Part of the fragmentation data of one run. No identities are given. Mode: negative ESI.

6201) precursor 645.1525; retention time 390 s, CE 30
mzs = { 152.997,319.057,339.064,359.071,379.077,399.082,419.090,439.096,459.104,479.111,511.172,512.170,513.168,627.522 };
intensities = { 176,132,170,201,304,571,369,201,189,305,151,651,443,999 };

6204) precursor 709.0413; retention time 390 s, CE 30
mzs = { 241.220,378.886,388.968,389.972,403.075,423.084,424.355,443.090,463.095,483.107,503.111,523.114,541.252,583.295 };
intensities = { 443,370,999,809,632,792,835,835,832,429,524,541,568,416 };

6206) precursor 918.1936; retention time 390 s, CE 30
mzs = { 116.929,117.929,152.996,255.233,279.233,281.251,283.266,467.054,552.098,571.099,572.101,592.107,632.127,672.128 };
intensities = { 999,87,96,75,46,63,46,69,86,61,68,80,50,86 };

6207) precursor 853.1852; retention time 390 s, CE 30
mzs = { 108.021,116.929,196.896,230.071,283.267,303.235,527.086,567.105,627.130 };
intensities = { 109,144,259,111,511,999,146,146,145 };

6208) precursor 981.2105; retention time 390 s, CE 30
mzs = { 205.023,224.227,255.233,277.218,399.744,469.929 };
intensities = { 197,197,999,294,226,208 };

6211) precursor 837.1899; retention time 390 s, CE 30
mzs = { 283.264,431.068,451.075,471.082,491.090,511.096,531.102,551.109,571.115,572.116,591.122,611.128,631.136,651.146 };
intensities = { 145,313,366,535,727,702,822,999,794,121,495,416,549,189 };

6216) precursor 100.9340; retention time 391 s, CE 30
mzs = { 59.014,73.030,100.934 };
intensities = { 7,24,999 };

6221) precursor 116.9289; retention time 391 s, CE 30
mzs = { 99.926,116.929 };
intensities = { 20,999 };

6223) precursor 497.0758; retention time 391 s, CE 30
mzs = { 71.932,96.952,190.237,201.119,290.193,461.098 };
intensities = { 189,179,185,168,186,999 };

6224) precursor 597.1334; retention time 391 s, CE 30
mzs = { 89.039,143.937,191.004,194.172,284.919,419.272,506.326,551.308 };
intensities = { 503,536,498,440,493,762,632,999 };

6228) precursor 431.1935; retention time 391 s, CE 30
mzs = { 162.917,178.912,299.028,341.077,413.186,431.195 };
intensities = { 112,204,46,58,98,999 };

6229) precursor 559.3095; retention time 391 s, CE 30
mzs = { 62.081,106.863,385.344,391.237 };
intensities = { 330,381,367,999 };

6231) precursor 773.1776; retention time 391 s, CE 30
mzs = { 116.929,168.044,196.896,281.250,282.253,283.265,427.077,447.084,467.091,487.096,507.103,527.110,567.123,641.000 };
intensities = { 90,76,190,999,116,263,92,80,107,144,141,97,119,84 };

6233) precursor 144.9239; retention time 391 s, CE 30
mzs = { 41.165,48.883,76.250,87.755,100.934,107.250,109.586 };
intensities = { 42,45,56,49,999,48,51 };

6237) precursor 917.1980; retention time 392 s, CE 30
mzs = { 99.071,116.929,140.153,177.918,425.047,552.091,571.106,572.102,591.095,607.845,611.107,612.113 };
intensities = { 206,999,211,204,228,383,226,457,249,234,302,347 };

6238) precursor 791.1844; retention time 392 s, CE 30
mzs = { 116.930,185.069,255.233,277.219,281.250,445.083,480.185,565.127,585.130,647.664 };
intensities = { 297,224,999,398,816,316,213,288,478,204 };

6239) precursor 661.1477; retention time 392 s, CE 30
mzs = { 149.191,227.200,241.219,255.235,324.949,395.972,511.171,512.164,529.188,538.519,611.895 };
intensities = { 134,192,425,437,135,145,999,145,175,147,148 };

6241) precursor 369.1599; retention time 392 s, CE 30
mzs = { 168.990,197.240,209.069,323.156,323.336 };
intensities = { 999,265,505,904,723 };

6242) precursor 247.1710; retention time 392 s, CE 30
mzs = { 224.224,247.171 };
intensities = { 12,999 };

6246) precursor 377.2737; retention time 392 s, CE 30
mzs = { 106.512,239.531,350.929 };
intensities = { 999,935,905 };

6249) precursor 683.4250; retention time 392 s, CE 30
mzs = { 98.958,120.887,267.235,339.332,382.372,394.371,492.810,505.243,505.322,506.322,638.613 };
intensities = { 23,24,31,27,56,61,21,16,999,139,71 };

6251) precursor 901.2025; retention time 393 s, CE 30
mzs = { 455.072,475.075,495.083,515.090,535.097,555.103,575.110,576.115,595.115,615.121,635.128,655.134,675.141,695.147 };
intensities = { 213,318,516,588,689,758,967,165,999,842,638,491,564,500 };

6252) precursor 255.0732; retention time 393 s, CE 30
mzs = { 167.799,181.919 };
intensities = { 865,999 };

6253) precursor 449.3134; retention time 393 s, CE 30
mzs = { 269.038,271.033,339.944,436.902 };
intensities = { 421,999,336,298 };

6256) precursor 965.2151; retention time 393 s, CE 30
mzs = { 499.076,519.083,539.089,559.096,579.103,599.109,619.115,639.122,659.128,679.135,699.141,719.148,739.154,759.160 };
intensities = { 266,393,559,663,854,855,994,999,873,582,425,501,435,181 };

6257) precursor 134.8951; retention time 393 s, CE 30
mzs = { 134.869,134.895,134.922,134.940 };
intensities = { 24,999,6,7 };

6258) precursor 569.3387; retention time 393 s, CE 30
mzs = { 391.235,392.237,495.447,505.323,523.332,524.334 };
intensities = { 999,134,11,40,45,12 };

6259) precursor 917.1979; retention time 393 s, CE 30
mzs = { 116.929,117.929,445.053,465.057,551.089,552.095,572.103,592.114,611.112,612.115,631.118,691.145,712.145,759.250 };
intensities = { 999,253,288,233,253,314,421,231,321,255,310,253,233,250 };

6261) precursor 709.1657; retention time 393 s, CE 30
mzs = { 274.882,383.069,388.968,389.969,390.966,403.075,423.082,443.088,463.096,483.102,503.111,523.115,541.251,583.300 };
intensities = { 314,559,796,405,374,645,643,999,876,470,297,799,627,689 };

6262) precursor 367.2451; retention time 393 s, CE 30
mzs = { 75.266,75.851,103.327,162.809,194.048 };
intensities = { 999,912,846,946,788 };

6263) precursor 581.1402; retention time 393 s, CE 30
mzs = { 157.080,352.419,355.081,399.469,535.145 };
intensities = { 538,721,637,553,999 };

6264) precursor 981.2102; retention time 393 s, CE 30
mzs = { 255.234,277.219,551.064,596.108,615.104,635.115,636.122,655.115,656.120,675.124,676.124,695.124,696.142,716.137 };
intensities = { 999,466,210,364,212,463,496,383,489,333,288,277,242,221 };

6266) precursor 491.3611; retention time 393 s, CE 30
mzs = { 94.881,136.839,175.117,331.269,415.025,433.203,433.265,434.266,445.358 };
intensities = { 11,12,11,14,11,14,999,118,28 };

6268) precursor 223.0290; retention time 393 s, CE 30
mzs = { 61.775,110.377,223.029 };
intensities = { 19,17,999 };

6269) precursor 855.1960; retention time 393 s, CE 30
mzs = { 116.929,168.044,178.884,196.895,258.285,283.266,303.234,489.091,645.273,795.639 };
intensities = { 112,292,106,248,99,530,999,139,89,974 };

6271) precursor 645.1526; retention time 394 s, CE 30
mzs = { 199.171,255.234,339.065,359.070,379.079,399.082,419.092,439.096,459.104,479.110,511.169,512.172,513.170,627.523 };
intensities = { 283,164,215,254,264,570,335,177,186,309,281,688,498,999 };

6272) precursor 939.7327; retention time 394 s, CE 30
mzs = { 132.261,295.602,382.033,922.114 };
intensities = { 751,766,849,999 };

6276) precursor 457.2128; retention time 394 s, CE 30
mzs = { 83.051,235.085,337.223,391.237,392.238,393.103,393.187,393.247,394.195,409.247,410.249,411.249,412.251 };
intensities = { 28,32,20,58,697,25,999,256,143,34,548,502,22 };

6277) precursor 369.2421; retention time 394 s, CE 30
mzs = { 57.058,168.990,269.992,323.154 };
intensities = { 469,648,583,999 };

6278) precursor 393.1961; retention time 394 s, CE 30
mzs = { 375.187,393.197 };
intensities = { 14,999 };

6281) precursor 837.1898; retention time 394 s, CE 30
mzs = { 283.265,431.069,451.078,471.084,491.090,511.096,531.103,551.110,571.114,591.124,611.129,631.135,651.146,786.656 };
intensities = { 192,259,407,541,648,708,896,999,816,452,642,608,241,241 };

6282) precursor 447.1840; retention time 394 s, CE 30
mzs = { 82.146,108.547,196.373,269.035,270.036,393.197 };
intensities = { 49,45,46,999,67,496 };

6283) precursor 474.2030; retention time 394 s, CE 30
mzs = { 51.982,61.989,118.923,199.056,341.075,342.078,358.415,367.981,383.121,425.394,431.191,456.151 };
intensities = { 37,999,42,39,110,116,40,39,43,39,49,42 };

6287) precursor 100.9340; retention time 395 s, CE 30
mzs = { 59.014,73.030,100.934 };
intensities = { 10,27,999 };

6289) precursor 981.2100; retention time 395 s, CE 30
mzs = { 255.234,489.056,596.096,615.098,616.111,635.114,636.121,655.115,656.122,675.119,676.117,695.134,715.129,735.148 };
intensities = { 999,315,348,390,617,534,347,644,530,437,400,303,332,443 };

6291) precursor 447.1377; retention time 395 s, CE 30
mzs = { 61.989,223.029,225.008,269.035,270.037,281.041,287.046,362.155,363.156,393.197,394.198,401.133,411.208,430.222 };
intensities = { 11,14,17,999,63,14,40,22,12,680,60,27,31,22 };

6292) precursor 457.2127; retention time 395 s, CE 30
mzs = { 60.010,67.882,250.956,259.732,337.218,375.188,376.435,393.196,394.197,401.204,411.248,420.218 };
intensities = { 183,141,169,150,188,201,164,478,999,565,254,148 };

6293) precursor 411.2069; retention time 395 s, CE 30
mzs = { 392.237,393.193,394.196 };
intensities = { 298,999,191 };

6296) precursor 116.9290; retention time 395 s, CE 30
mzs = { 99.926,116.929 };
intensities = { 21,999 };

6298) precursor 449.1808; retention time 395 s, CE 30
mzs = { 94.020,120.069,177.029,269.036,270.035,271.032,273.075,393.197,394.201,395.195 };
intensities = { 207,234,204,410,225,297,230,999,526,456 };

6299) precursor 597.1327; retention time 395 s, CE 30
mzs = { 130.921,166.187,297.953,419.264,431.142,464.276,465.273,469.212,551.313 };
intensities = { 471,410,439,483,444,691,610,426,999 };

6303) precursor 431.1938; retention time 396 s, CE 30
mzs = { 162.917,177.904,178.911,299.027,341.073,413.184,431.195 };
intensities = { 84,77,218,48,56,125,999 };

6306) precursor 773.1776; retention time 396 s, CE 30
mzs = { 116.929,196.895,281.250,282.253,283.265,309.281,447.082,467.090,487.098,507.103,527.110,567.122,587.129,641.001 };
intensities = { 90,218,999,108,254,78,78,82,112,116,87,112,73,100 };

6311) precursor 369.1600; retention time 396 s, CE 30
mzs = { 149.992,168.990,209.068,316.206,323.155,323.334 };
intensities = { 285,999,474,282,834,571 };

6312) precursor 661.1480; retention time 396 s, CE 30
mzs = { 166.107,175.041,241.218,255.234,429.524,448.315,494.363,511.170,529.182,587.431 };
intensities = { 149,178,256,377,131,151,148,999,267,262 };

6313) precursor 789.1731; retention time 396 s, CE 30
mzs = { 89.984,93.888,116.929,152.997,255.235,279.234,281.250,281.289,283.265,284.267,295.266,419.257,503.095 };
intensities = { 223,215,661,618,244,346,821,196,999,247,263,228,340 };

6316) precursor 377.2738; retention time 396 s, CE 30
mzs = { 56.913,59.360,68.365,70.965,113.731,125.155 };
intensities = { 863,999,699,746,793,857 };

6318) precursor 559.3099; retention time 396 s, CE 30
mzs = { 316.340,391.237,451.226,494.204 };
intensities = { 558,999,665,583 };

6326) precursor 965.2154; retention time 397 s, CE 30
mzs = { 499.076,519.082,539.089,559.096,579.102,599.109,619.115,639.122,659.127,679.134,699.142,719.146,739.152,759.161 };
intensities = { 201,278,416,612,807,864,999,964,867,619,443,404,438,170 };

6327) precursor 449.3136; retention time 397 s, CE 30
mzs = { 57.629,58.238,75.550,86.752,130.250,269.036,271.033,271.758 };
intensities = { 367,474,356,366,421,478,999,414 };

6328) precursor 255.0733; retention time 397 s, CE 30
mzs = { 51.969,193.811,245.891 };
intensities = { 927,898,999 };

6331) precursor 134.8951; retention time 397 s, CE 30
mzs = { 134.869,134.895,134.917,134.922,134.940 };
intensities = { 20,999,7,7,6 };

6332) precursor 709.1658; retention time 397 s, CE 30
mzs = { 109.121,274.883,316.120,363.060,388.970,403.075,423.082,443.087,463.097,483.105,523.116,541.250,583.293 };
intensities = { 450,523,356,447,949,773,529,811,999,642,645,591,509 };

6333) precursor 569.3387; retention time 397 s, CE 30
mzs = { 391.235,392.238,409.247,495.441,505.323,523.334,524.339 };
intensities = { 999,118,11,11,33,44,12 };

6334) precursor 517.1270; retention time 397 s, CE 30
mzs = { 184.918,280.841,325.964,383.119,384.124,385.122,470.217,471.215,505.072 };
intensities = { 264,271,244,349,999,832,483,290,276 };

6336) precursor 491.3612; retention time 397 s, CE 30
mzs = { 175.116,331.268,433.265,434.267,445.357 };
intensities = { 10,15,999,132,23 };

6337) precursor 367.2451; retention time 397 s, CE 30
mzs = { 189.694 };
intensities = { 999 };

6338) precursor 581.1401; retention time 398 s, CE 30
mzs = { 152.997,255.235,279.233,338.941,400.340,535.139 };
intensities = { 460,379,360,376,328,999 };

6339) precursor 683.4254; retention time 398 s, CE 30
mzs = { 119.102,167.096,174.975,267.234,339.328,369.922,382.371,394.372,505.322,506.323,611.065,637.421,638.613 };
intensities = { 17,16,15,32,32,17,56,74,999,145,17,20,56 };

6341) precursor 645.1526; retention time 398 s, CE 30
mzs = { 152.997,339.066,359.071,379.078,399.081,419.091,439.096,459.101,466.275,479.107,511.172,512.171,513.169,627.524 };
intensities = { 129,109,180,166,405,281,144,167,105,200,283,603,498,999 };

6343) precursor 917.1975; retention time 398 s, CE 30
mzs = { 116.929,571.098,591.103,611.118 };
intensities = { 999,518,402,381 };

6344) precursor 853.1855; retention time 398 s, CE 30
mzs = { 178.886,179.054,196.896,255.236,527.092,561.098,627.118,656.003,800.685 };
intensities = { 691,387,999,651,613,509,796,474,443 };

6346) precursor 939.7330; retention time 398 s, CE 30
mzs = { 100.934,116.929,117.930,134.895,227.201,247.028,279.236,279.995,466.772,664.470,672.958,894.498 };
intensities = { 174,999,201,161,114,107,185,108,145,113,118,125 };

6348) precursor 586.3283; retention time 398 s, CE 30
mzs = { 61.989,94.116,159.085,382.265,419.052,461.100,541.252 };
intensities = { 999,51,62,51,480,254,115 };

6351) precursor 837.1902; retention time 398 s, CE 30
mzs = { 283.265,431.072,451.073,471.082,491.089,511.097,531.102,551.109,571.114,591.119,611.128,631.135,651.138,786.661 };
intensities = { 315,296,376,631,618,778,878,999,729,483,747,760,207,234 };

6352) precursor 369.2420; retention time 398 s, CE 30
mzs = { 168.990,323.154,323.334 };
intensities = { 586,770,999 };

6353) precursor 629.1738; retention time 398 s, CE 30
mzs = { 140.010,461.016,461.099,462.101,575.191,583.301,584.304 };
intensities = { 24,48,999,147,72,570,62 };

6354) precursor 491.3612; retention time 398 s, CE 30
mzs = { 58.171,75.331,95.464,144.572,147.347,434.266,435.264,459.587 };
intensities = { 75,84,68,72,74,394,999,72 };

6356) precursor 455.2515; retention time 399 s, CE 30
mzs = { 391.235,392.238,409.246,410.248 };
intensities = { 999,106,921,101 };

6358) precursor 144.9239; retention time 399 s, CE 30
mzs = { 43.327,51.174,51.729,79.311,100.934,115.981,119.954 };
intensities = { 63,64,63,71,999,81,70 };

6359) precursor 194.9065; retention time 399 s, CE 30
mzs = { 92.029,176.896,194.907 };
intensities = { 61,575,999 };

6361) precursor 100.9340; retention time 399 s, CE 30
mzs = { 59.014,73.030,100.934 };
intensities = { 7,25,999 };

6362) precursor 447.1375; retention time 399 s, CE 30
mzs = { 73.027,269.035,270.037,276.696,393.200 };
intensities = { 64,999,77,54,68 };

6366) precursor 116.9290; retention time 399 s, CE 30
mzs = { 99.926,116.929 };
intensities = { 21,999 };

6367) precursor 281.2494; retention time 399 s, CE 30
mzs = { 68.480,281.250 };
intensities = { 26,999 };

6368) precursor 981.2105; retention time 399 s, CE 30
mzs = { 116.928,255.234,277.218,279.234,280.237,281.249,282.253,509.060,549.076,589.087,595.104,615.102,655.117,675.123 };
intensities = { 180,999,369,426,364,383,296,195,174,182,167,196,184,245 };

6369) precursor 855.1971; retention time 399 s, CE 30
mzs = { 110.075,116.929,119.034,168.044,178.885,196.895,241.885,244.002,283.265,303.233,304.239,509.100,649.146,795.640 };
intensities = { 79,94,83,291,91,158,87,87,388,836,108,106,112,999 };

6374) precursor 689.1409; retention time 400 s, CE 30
mzs = { 110.986,152.997,241.218,253.219,255.234,281.249,388.904,388.918,388.968,389.970,503.056,504.056,521.063 };
intensities = { 47,47,41,89,65,28,31,18,999,121,333,55,54 };

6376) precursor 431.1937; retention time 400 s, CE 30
mzs = { 100.934,162.916,177.904,178.911,179.918,187.923,205.935,282.996,299.026,341.075,395.175,413.184,414.188,431.194 };
intensities = { 34,136,81,251,21,15,22,27,41,72,16,150,27,999 };

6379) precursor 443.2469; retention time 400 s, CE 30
mzs = { 167.036,182.060,219.067,287.131,293.304,359.155,360.158,379.196,411.221,427.218,428.222,443.250 };
intensities = { 125,112,92,93,57,999,110,59,140,585,329,90 };

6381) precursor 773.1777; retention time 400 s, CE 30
mzs = { 116.929,168.044,196.895,281.250,282.253,283.265,309.280,467.090,487.098,507.104,508.277,527.111,567.121,641.001 };
intensities = { 74,62,210,999,121,261,69,70,74,74,106,60,80,84 };

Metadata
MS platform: Thermo Orbitrap Exploris 120
Material: sterilized milk culture
Method: negative ion mode
Strain: isolate BR2
Group: thermophile
Treatment: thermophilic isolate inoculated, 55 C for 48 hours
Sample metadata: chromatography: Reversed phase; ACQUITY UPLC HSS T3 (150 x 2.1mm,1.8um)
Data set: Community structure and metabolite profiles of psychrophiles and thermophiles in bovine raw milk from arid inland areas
